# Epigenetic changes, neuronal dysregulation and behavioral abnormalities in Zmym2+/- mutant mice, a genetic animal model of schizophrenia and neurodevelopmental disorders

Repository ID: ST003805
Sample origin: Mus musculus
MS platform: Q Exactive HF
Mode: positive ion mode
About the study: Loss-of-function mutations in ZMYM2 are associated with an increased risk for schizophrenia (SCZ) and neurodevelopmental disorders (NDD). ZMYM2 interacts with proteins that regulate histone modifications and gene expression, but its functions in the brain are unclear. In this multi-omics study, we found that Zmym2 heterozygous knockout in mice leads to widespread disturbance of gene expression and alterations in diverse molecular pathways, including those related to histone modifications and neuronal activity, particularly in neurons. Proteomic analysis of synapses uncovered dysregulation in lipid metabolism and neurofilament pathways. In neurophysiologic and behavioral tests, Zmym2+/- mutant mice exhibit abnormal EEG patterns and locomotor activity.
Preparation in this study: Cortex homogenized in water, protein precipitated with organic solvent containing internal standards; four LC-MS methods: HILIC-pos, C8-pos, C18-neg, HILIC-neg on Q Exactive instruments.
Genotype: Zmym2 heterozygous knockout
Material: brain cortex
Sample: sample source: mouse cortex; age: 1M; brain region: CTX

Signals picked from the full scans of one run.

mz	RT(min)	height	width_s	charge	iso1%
104.107	7.79	6.0e6	3	-	-
562.327	7.79	5.7e6	5	1	30
524.372	7.79	4.1e6	6	1	25
212.852	7.79	4.1e6	3	-	-
124.923	7.80	7.4e6	2	-	-
74.097	7.80	5.0e6	1	-	-
181.962	7.81	5.1e6	4	-	-
212.852	7.81	4.4e6	3	-	-
74.097	7.83	5.6e6	3	-	-
214.090	7.84	7.3e6	3	-	-
74.097	7.84	5.6e6	1	-	-
122.925	7.85	2.7e7	3	-	-
74.097	7.85	5.9e6	1	-	-
522.356	7.86	3.4e6	5	1	29
104.071	7.87	4.7e6	1	-	-
104.107	7.87	4.6e6	2	-	-
104.107	7.88	5.9e6	1	1	5
74.097	7.88	6.2e6	2	-	-
104.071	7.88	4.5e6	3	-	-
148.061	7.89	8.6e6	1	-	-
104.107	7.89	7.0e6	1	1	4
104.107	7.90	8.2e6	4	-	-
164.128	7.90	8.0e6	2	1	7
164.128	7.91	7.8e6	2	1	0
496.340	7.91	2.5e7	5	1	27
104.071	7.91	4.1e6	1	-	-
74.097	7.93	5.9e6	5	-	-
104.071	7.93	4.2e6	3	-	-
90.055	7.94	8.3e6	2	-	-
146.118	7.94	8.7e6	1	-	-
534.296	7.95	1.9e7	5	1	27
90.055	7.95	1.1e7	1	1	4
90.055	7.96	1.2e7	1	1	4
146.118	7.96	2.9e7	2	-	-
214.090	7.96	7.9e6	7	-	-
90.055	7.97	1.1e7	2	-	-
308.091	7.98	1.7e7	5	1	11
146.118	7.98	3.8e7	1	1	8
214.090	7.98	7.9e6	3	-	-
104.071	7.99	4.1e6	3	-	-
134.045	7.99	6.0e6	2	-	-
146.118	8.01	4.0e7	3	-	-
74.097	8.02	5.3e6	2	-	-
74.097	8.03	4.9e6	2	-	-
134.045	8.04	8.8e6	2	-	-
104.071	8.04	3.5e6	4	-	-
74.097	8.06	4.7e6	2	-	-
120.102	8.07	9.2e6	2	-	-
134.045	8.09	8.3e6	2	-	-
74.097	8.09	4.7e6	4	-	-
120.102	8.10	9.2e6	2	1	0
148.061	8.10	4.8e6	2	-	-
214.090	8.11	8.6e6	6	-	-
120.102	8.12	6.7e6	1	-	-
134.045	8.13	7.8e6	4	-	-
147.077	8.13	6.3e6	1	-	-
120.102	8.13	4.5e6	2	-	-
74.097	8.13	4.4e6	2	1	5
130.050	8.15	1.8e7	1	-	-
147.076	8.15	8.3e7	1	1	7
187.031	8.15	5.3e6	1	-	-
130.050	8.16	5.5e7	2	-	-
84.044	8.16	4.3e6	1	-	-
222.988	8.17	3.7e6	8	-	-
148.060	8.17	3.4e6	1	-	-
147.076	8.18	1.9e8	2	1	6
185.032	8.18	1.2e8	2	-	-
84.044	8.18	7.6e6	2	-	-
131.053	8.18	4.0e6	2	1	3
104.071	8.19	3.6e6	2	-	-
185.032	8.19	1.3e8	3	1	6
130.050	8.19	7.1e7	2	1	0
169.059	8.19	1.1e7	5	1	6
167.022	8.19	8.8e6	6	1	5
147.077	8.20	1.9e8	3	1	0
116.071	8.23	7.3e6	1	-	-
74.097	8.23	3.8e6	3	-	-
148.061	8.23	3.4e6	5	-	-
147.077	8.25	7.9e7	2	-	-
74.097	8.25	3.7e6	1	-	-
116.071	8.27	5.7e7	1	-	-
130.050	8.27	1.2e7	2	-	-
148.061	8.28	3.4e6	3	-	-
116.071	8.28	6.9e7	2	1	0
74.097	8.28	3.6e6	2	-	-
117.074	8.29	3.8e6	4	1	8
74.097	8.29	3.4e6	1	-	-
124.087	8.33	6.2e6	2	-	-
214.090	8.33	9.9e6	25	-	-
217.130	8.33	3.9e6	3	1	9
247.167	8.34	6.8e7	2	-	-
74.097	8.35	3.5e6	8	-	-
124.087	8.39	2.1e7	2	-	-
248.170	8.42	2.6e7	7	1	6
124.087	8.42	2.2e7	5	1	7
247.167	8.43	2.0e8	7	-	-
104.107	8.43	1.4e7	1	1	2
248.164	8.43	4.4e6	7	-	-
104.107	8.45	1.1e8	1	-	-
132.077	8.45	5.2e8	1	1	3
133.074	8.45	7.3e6	1	-	-
104.107	8.45	2.4e8	1	-	-
132.077	8.46	7.4e8	2	-	-
170.033	8.46	2.8e7	5	1	4
90.055	8.46	6.3e6	2	-	-
154.059	8.46	5.1e6	9	1	5
134.081	8.46	3.5e6	6	-	-
104.107	8.47	6.1e8	1	1	0
133.080	8.48	3.6e7	6	-	-
133.074	8.48	9.1e6	5	1	4
132.077	8.48	8.1e8	2	1	0
263.146	8.48	6.0e7	5	1	9
104.107	8.49	1.0e9	2	1	5
90.055	8.49	6.5e6	5	1	6
104.107	8.50	1.1e9	1	1	6
132.077	8.50	7.3e8	2	-	-
104.107	8.51	1.2e9	2	1	0
105.104	8.51	4.3e6	6	-	-
132.077	8.53	4.3e8	2	-	-
104.107	8.54	1.1e9	2	1	0
104.107	8.55	7.9e8	1	-	-
114.067	8.55	4.0e6	8	-	-
160.133	8.56	1.9e7	1	-	-
132.077	8.56	3.5e8	3	-	-
104.107	8.57	5.2e8	1	1	5
214.090	8.57	1.0e7	3	1	10
104.107	8.58	4.5e8	2	1	6
160.133	8.59	3.0e7	3	1	8
170.033	8.59	6.6e6	5	-	-
132.077	8.61	1.8e8	3	-	-
216.063	8.61	5.7e6	3	1	6
104.107	8.63	8.3e7	2	-	-
104.107	8.63	1.4e8	3	-	-
132.077	8.66	1.0e8	2	-	-
104.107	8.67	4.1e7	2	-	-
133.081	8.67	3.9e6	1	-	-
104.107	8.68	3.8e7	2	-	-
170.033	8.68	6.4e6	2	-	-
132.077	8.69	7.6e7	3	-	-
247.167	8.70	1.3e7	5	-	-
170.033	8.70	6.8e6	3	-	-
104.107	8.70	3.2e7	3	-	-
104.107	8.71	2.7e7	1	-	-
214.090	8.72	1.0e7	11	-	-
132.077	8.73	5.3e7	2	1	4
104.107	8.74	2.4e7	1	1	5
170.033	8.74	7.8e6	2	-	-
151.035	8.74	3.4e6	2	-	-
132.077	8.76	3.9e7	4	-	-
104.107	8.77	2.1e7	2	1	5
151.035	8.77	1.2e7	2	-	-
110.009	8.78	5.1e6	2	-	-
247.167	8.79	9.3e6	3	-	-
151.035	8.80	1.8e7	2	1	11
129.066	8.80	1.3e7	2	1	6
151.035	8.82	2.1e7	1	1	12
110.009	8.82	8.1e6	2	1	13
110.009	8.83	7.7e6	1	1	13
132.077	8.84	2.9e7	1	1	0
110.009	8.84	7.6e6	1	-	-
151.035	8.84	2.2e7	2	1	13
104.107	8.85	1.9e7	3	1	5
247.167	8.85	8.7e6	9	-	-
132.077	8.86	2.6e7	1	1	5
132.077	8.88	2.9e7	2	-	-
204.123	8.89	1.5e8	5	1	10
104.107	8.91	1.8e7	1	-	-
151.035	8.91	1.2e7	1	-	-
110.009	8.92	4.3e6	4	-	-
104.107	8.93	1.7e7	1	-	-
262.165	8.93	3.4e6	4	1	12
104.107	8.94	1.6e7	1	1	5
132.077	8.94	2.7e7	1	1	5
146.118	8.95	1.9e7	1	-	-
214.090	8.95	1.1e7	18	-	-
104.107	8.96	1.5e7	2	-	-
162.113	8.97	1.0e8	1	-	-
146.118	8.98	7.4e7	2	1	8
163.116	8.98	1.7e7	1	-	-
104.107	8.99	1.4e7	1	-	-
146.118	9.00	7.3e7	3	-	-
163.116	9.01	4.0e7	3	1	8
132.077	9.02	1.4e7	2	-	-
247.167	9.02	6.8e6	1	-	-
162.112	9.03	5.1e8	3	-	-
118.087	9.03	4.8e6	2	-	-
138.055	9.03	4.2e6	1	-	-
163.116	9.04	4.0e7	4	-	-
138.055	9.05	1.7e7	1	-	-
104.107	9.06	1.2e7	2	-	-
118.087	9.06	8.1e6	2	-	-
138.055	9.08	2.3e7	2	1	8
163.116	9.09	1.4e7	1	-	-
104.107	9.09	1.0e7	1	-	-
132.077	9.09	1.4e7	2	-	-
247.167	9.09	5.8e6	4	-	-
125.987	9.09	4.7e6	2	-	-
118.087	9.09	1.1e7	1	-	-
132.077	9.11	1.4e7	1	1	5
247.167	9.11	5.1e6	12	-	-
104.107	9.12	1.0e7	2	-	-
118.087	9.13	2.6e7	2	-	-
132.077	9.15	1.1e7	3	-	-
118.086	9.16	6.8e7	2	1	6
118.087	9.18	8.1e7	4	1	6
104.107	9.19	6.5e6	2	-	-
125.987	9.19	6.0e6	2	-	-
167.013	9.19	4.0e6	15	-	-
125.987	9.22	6.0e6	3	-	-
104.107	9.22	6.1e6	2	-	-
104.107	9.24	5.9e6	3	1	5
118.087	9.26	1.6e7	2	-	-
104.107	9.27	5.0e6	3	-	-
132.077	9.28	7.9e6	5	-	-
104.107	9.30	4.3e6	7	-	-
104.107	9.30	4.2e6	1	-	-
142.027	9.31	3.7e6	3	-	-
132.077	9.32	9.2e6	3	-	-
247.167	9.32	4.0e6	9	-	-
125.987	9.33	5.2e6	6	-	-
175.119	9.34	4.4e7	1	-	-
132.077	9.35	7.7e6	1	-	-
142.027	9.36	5.2e6	2	-	-
176.122	9.39	5.8e6	7	1	3
125.987	9.40	4.2e6	1	-	-
175.119	9.40	8.4e7	7	1	0
132.077	9.40	6.4e6	3	-	-
162.113	9.40	5.5e6	7	1	8
142.027	9.41	5.5e6	7	-	-
125.987	9.42	4.4e6	4	-	-
132.077	9.45	6.1e6	4	-	-
144.102	9.46	6.5e6	5	1	7
125.987	9.49	3.7e6	2	-	-
125.987	9.51	3.7e6	2	-	-
142.027	9.51	3.6e6	2	-	-
158.118	9.52	4.1e6	2	-	-
132.077	9.53	4.8e6	1	-	-
125.987	9.53	3.5e6	1	-	-
158.118	9.55	5.0e6	1	1	9
162.113	9.55	3.8e6	1	-	-
147.113	9.57	6.2e6	1	-	-
175.119	9.59	2.4e7	8	-	-
156.077	9.59	3.8e6	4	-	-
147.113	9.60	2.1e7	2	-	-
132.077	9.60	9.1e6	1	-	-
147.113	9.61	2.7e7	2	1	7
130.087	9.61	6.5e6	2	1	5
132.077	9.62	8.4e6	2	-	-
132.077	9.63	9.5e6	4	-	-
265.112	10.01	6.0e6	6	1	14
203.151	10.03	5.5e6	6	1	9
214.090	10.04	1.1e7	75	-	-
156.077	10.07	3.6e6	1	-	-
241.130	10.10	9.8e6	5	1	11
156.077	10.10	6.9e6	3	1	6
161.129	10.22	5.5e6	2	-	-
161.129	10.26	1.1e7	2	1	8
161.129	10.27	1.1e7	3	-	-
231.170	10.40	3.7e6	6	1	12
258.110	10.72	1.4e8	5	1	9
280.092	10.72	9.5e6	6	1	9
537.196	10.72	5.0e6	4	1	18
296.066	10.72	4.0e6	7	1	9
146.165	10.84	3.9e6	1	-	-
146.165	10.87	4.9e6	2	1	8
146.165	10.91	6.2e6	4	-	-
260.197	10.91	4.1e6	5	1	13
146.165	10.95	6.3e6	3	-	-
146.165	11.00	7.5e6	2	-	-
146.165	11.08	9.4e6	3	1	0
146.165	11.16	9.3e6	3	-	-
146.165	11.21	1.0e7	2	-	-
146.165	11.23	1.1e7	2	-	-
146.165	11.29	1.0e7	3	1	0
146.165	11.32	1.1e7	3	-	-
146.165	11.41	1.1e7	2	-	-
146.165	11.45	1.1e7	1	-	-
146.165	11.46	1.2e7	3	-	-
146.165	11.47	1.2e7	2	-	-
146.165	11.51	1.2e7	3	-	-
146.165	11.57	1.1e7	3	-	-
189.160	11.57	1.1e7	5	1	10
214.090	11.58	1.3e7	76	-	-
146.165	11.62	1.2e7	2	-	-
146.165	11.67	1.2e7	3	1	8
146.165	11.78	1.2e7	5	-	-
146.165	11.84	1.2e7	2	-	-
214.090	11.86	1.2e7	16	-	-
146.165	11.98	1.1e7	4	-	-
146.165	11.99	1.1e7	4	-	-
214.090	12.04	1.3e7	11	-	-
146.165	12.05	1.0e7	2	-	-
184.074	12.06	8.4e6	2	-	-
146.165	12.13	1.1e7	4	-	-
146.165	12.15	9.9e6	2	-	-
146.165	12.18	9.7e6	2	-	-
214.090	12.20	1.3e7	8	-	-
184.073	12.20	3.3e7	6	-	-
184.073	12.23	3.6e7	2	1	6
184.073	12.27	3.6e7	3	-	-
146.165	12.35	8.8e6	1	1	8
146.165	12.36	8.5e6	1	1	8
146.165	12.40	8.5e6	3	-	-
184.073	12.41	2.3e7	1	-	-
184.074	12.44	2.2e7	8	1	5
146.165	12.45	8.7e6	4	-	-
146.165	12.50	7.7e6	2	1	8
146.165	12.51	7.6e6	2	1	8
146.165	12.54	8.1e6	3	-	-
214.090	12.55	1.4e7	21	-	-
146.165	12.56	7.7e6	3	1	8
146.165	12.62	7.1e6	1	-	-
184.074	12.67	9.7e6	4	-	-
146.165	12.67	7.7e6	2	1	8
146.165	12.70	7.2e6	1	-	-
184.074	12.73	7.6e6	14	1	0
146.165	12.74	5.9e6	1	-	-
146.165	12.81	6.7e6	3	-	-
146.165	12.84	6.9e6	3	1	0
214.090	12.85	1.5e7	34	-	-
146.165	12.92	6.4e6	7	1	0
146.165	13.00	6.0e6	3	1	0
146.165	13.03	4.8e6	1	-	-
146.165	13.12	5.4e6	2	1	8
146.165	13.15	5.0e6	1	-	-
146.165	13.15	4.5e6	1	-	-
146.165	13.22	5.0e6	5	-	-
146.165	13.26	4.9e6	3	-	-
146.165	13.31	4.6e6	3	1	8
146.165	13.36	4.2e6	1	-	-
146.165	13.39	4.3e6	2	1	8
146.165	13.43	4.3e6	2	-	-
146.165	13.47	4.3e6	1	1	8
146.165	13.48	4.3e6	1	1	8
146.165	13.51	4.3e6	2	-	-
146.165	13.57	4.0e6	4	1	7
146.165	13.68	3.7e6	6	1	7
146.165	13.73	3.5e6	2	-	-
146.165	13.92	3.4e6	7	-	-
214.090	14.44	1.5e7	143	-	-
